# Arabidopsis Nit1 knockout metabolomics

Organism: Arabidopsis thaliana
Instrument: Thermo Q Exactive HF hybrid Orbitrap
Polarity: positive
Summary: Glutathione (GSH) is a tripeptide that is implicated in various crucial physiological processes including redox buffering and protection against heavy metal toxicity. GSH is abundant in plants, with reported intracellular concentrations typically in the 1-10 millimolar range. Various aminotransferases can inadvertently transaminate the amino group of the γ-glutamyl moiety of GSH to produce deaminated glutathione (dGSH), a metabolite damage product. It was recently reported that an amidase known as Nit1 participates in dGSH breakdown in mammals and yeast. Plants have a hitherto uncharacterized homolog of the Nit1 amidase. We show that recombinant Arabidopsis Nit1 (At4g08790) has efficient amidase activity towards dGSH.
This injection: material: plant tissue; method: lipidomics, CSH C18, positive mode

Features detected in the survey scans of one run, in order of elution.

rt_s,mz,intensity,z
725,189.1640,5.4e5,-
725,619.6183,5.3e6,1
725,987.8879,1.7e6,1
725,896.6746,1.3e6,1
725,1098.8328,1.0e6,2
725,613.5715,1.0e6,1
725,217.1952,7.7e5,-
725,259.2423,6.4e5,-
725,532.4400,6.1e5,1
725,191.1795,5.0e5,-
725,1102.3313,4.9e5,-
726,636.6451,1.4e6,1
726,897.8417,7.0e5,1
726,415.4303,5.3e5,-
726,149.0203,7.2e5,-
727,1165.3265,2.7e6,-
727,1135.8430,1.4e6,2
727,868.6443,7.3e5,1
727,273.2582,5.3e5,-
727,766.7235,3.6e6,1
727,1027.9198,2.8e6,1
727,1074.9958,2.0e6,1
727,1053.9355,2.0e6,1
727,545.5090,1.2e6,1
727,255.7362,7.1e5,-
727,327.3049,7.0e5,-
727,149.1327,6.3e5,-
727,409.3834,6.2e5,-
727,395.3676,6.1e5,-
727,255.9870,5.7e5,-
727,958.9317,5.7e5,1
728,687.6815,2.7e6,1
728,932.9162,1.5e6,1
728,1172.8535,1.4e6,2
728,445.3681,1.4e6,1
728,543.4930,9.0e5,-
728,989.9035,8.8e5,-
728,704.7086,7.2e5,1
728,930.9013,5.8e5,1
728,279.1525,1.1e6,-
728,304.2105,4.8e5,-
728,535.4307,1.0e6,1
729,1115.0269,4.6e6,1
729,214.0778,1.8e6,-
729,214.1056,6.4e5,-
729,141.0006,4.6e6,-
730,996.9486,8.5e5,1
730,1036.9799,5.1e6,1
730,970.9328,4.1e6,1
730,681.6344,1.9e6,1
730,698.6615,5.9e5,1
731,619.6182,1.8e6,1
731,636.6455,5.5e5,-
731,1015.9193,5.3e5,-
731,920.9170,4.3e6,1
731,749.6966,2.5e6,1
731,766.7233,1.1e6,1
731,1081.9661,8.7e5,1
731,397.3835,7.3e5,-
732,687.6813,2.6e6,1
732,545.5093,8.5e5,-
732,1055.9518,6.8e5,1
732,958.9324,5.8e5,1
732,704.7081,8.6e5,1
732,965.9034,4.9e5,-
733,1117.0424,1.5e6,1
733,1024.9799,6.3e5,1
733,1091.0268,2.6e6,1
733,1054.0109,1.8e6,1
734,1065.0110,2.2e6,1
734,998.9642,5.1e6,1
734,682.6385,7.9e5,-
734,974.9639,7.7e5,1
734,279.1454,7.7e5,-
735,131.1625,3.5e6,-
735,1105.0421,1.7e6,1
735,948.9485,1.3e6,1
735,1079.0271,5.0e6,1
735,1014.9957,3.9e6,1
735,225.2095,1.0e6,-
735,749.6965,6.1e5,1
736,988.9799,2.8e6,1
736,1145.0736,1.1e6,1
736,1119.0586,8.9e5,1
736,397.3834,7.6e5,1
736,687.6816,7.4e5,-
736,213.1913,5.0e5,-
736,1056.0305,4.7e5,-
737,613.5720,1.3e6,1
737,850.6186,1.2e6,1
737,1049.0219,7.9e5,1
737,1093.0422,6.9e5,1
738,1071.9819,8.3e5,-
738,976.9819,6.3e5,1
738,1107.0580,2.1e6,1
738,214.0804,1.9e6,-
739,1017.0107,1.0e6,-
739,1081.0426,8.7e5,1
739,850.6182,6.9e5,-
739,149.0174,4.8e5,-
739,367.3364,1.4e6,-
739,211.1939,1.4e6,1
739,1121.0737,5.1e5,1
740,1055.0266,1.7e6,1
740,1077.0540,7.6e5,1
740,964.9797,5.1e5,1
741,681.6345,2.7e6,1
741,698.6611,1.2e6,1
741,1100.0127,9.3e5,1
741,121.6705,7.3e5,-
741,121.7820,6.2e5,-
741,1135.0892,4.1e6,1
741,1005.0110,1.5e6,1
741,1109.0728,1.0e6,1
742,1027.9796,4.9e6,1
742,1049.9617,3.9e6,1
742,659.6346,3.7e6,1
742,1083.0580,2.6e6,1
742,1115.0849,2.3e6,1
742,1130.1045,6.3e5,1
742,1129.1017,5.4e5,-
742,1150.1075,5.2e5,-
743,131.1625,4.1e6,-
744,1033.0429,3.3e6,1
744,619.6184,8.6e5,1
744,749.6967,8.0e5,1
744,1169.0791,5.2e5,-
744,1137.1051,1.2e6,1
744,1073.0746,7.9e5,-
744,338.3421,6.7e5,-
744,1177.1369,1.0e6,1
745,1111.0905,9.0e5,1
745,1157.0777,6.4e5,-
745,1156.0754,5.4e5,-
746,1191.1517,3.9e6,1
746,1061.0731,1.3e6,1
747,1101.1050,1.4e6,1
747,149.0307,5.4e5,-
747,283.2749,5.0e5,-
747,214.1021,1.7e6,-
747,1179.1516,1.5e6,1
748,131.1625,4.6e6,-
748,380.2799,2.2e6,-
749,1089.1049,1.2e6,1
749,1129.1356,6.2e5,1
749,478.3897,4.5e6,1
750,209.0811,3.3e6,-
750,191.0705,2.2e6,1
750,159.0113,1.8e6,1
750,163.1331,1.8e6,-
750,167.0341,1.1e6,-
750,121.0286,6.5e5,-
750,265.1440,5.8e5,-
751,352.2488,9.5e5,1
751,338.2332,7.4e5,-
752,141.0006,4.8e6,-
752,214.1090,4.8e5,-
753,130.1615,8.9e5,-
753,492.4053,1.2e6,-
754,214.0743,7.3e5,-
754,279.1414,9.1e5,-
754,151.0276,5.0e5,-
755,130.1625,9.2e5,-
757,210.0844,5.8e5,-
758,381.2835,5.5e5,-
759,277.9108,5.6e5,-
760,132.1385,1.0e6,1
761,236.0721,2.8e6,-
761,323.1970,1.1e6,1
761,206.8942,4.8e5,-
761,413.2668,3.8e6,1
761,156.1134,2.1e6,-
761,144.1749,1.1e6,-
762,216.9230,2.7e6,-
762,129.1024,9.0e5,-
762,218.9201,8.4e5,-
762,247.1669,2.6e6,1
762,362.9268,2.2e6,-
762,317.1154,2.2e6,1
762,158.9643,1.1e6,-
762,352.8980,1.1e6,-
762,498.9017,1.1e6,-
762,294.9394,1.0e6,-
762,420.8857,1.0e6,-
762,566.8895,8.3e5,-
762,488.8734,8.3e5,-
762,429.2409,7.8e5,1
762,556.8606,6.0e5,-
762,284.9106,5.1e5,-
762,422.8824,5.1e5,-
763,871.5747,2.1e6,1
763,430.9144,1.9e6,-
763,200.0740,1.2e6,-
763,252.0460,8.1e5,-
763,634.8775,5.4e5,-
763,242.1210,2.3e6,1
763,258.0980,1.6e6,-
763,769.4873,1.4e6,-
763,300.1451,3.2e6,-
763,128.9537,2.1e6,-
763,187.0578,1.8e6,1
763,198.9569,1.3e6,-
763,284.9939,1.1e6,-
763,146.1654,6.5e5,-
764,164.9208,9.0e5,-
764,264.9286,5.7e5,-
765,258.1502,6.5e5,-
765,226.9518,4.4e6,-
765,430.9144,8.2e5,-
765,294.9395,6.2e5,-
766,352.8980,5.3e5,-
766,362.9269,9.6e5,-
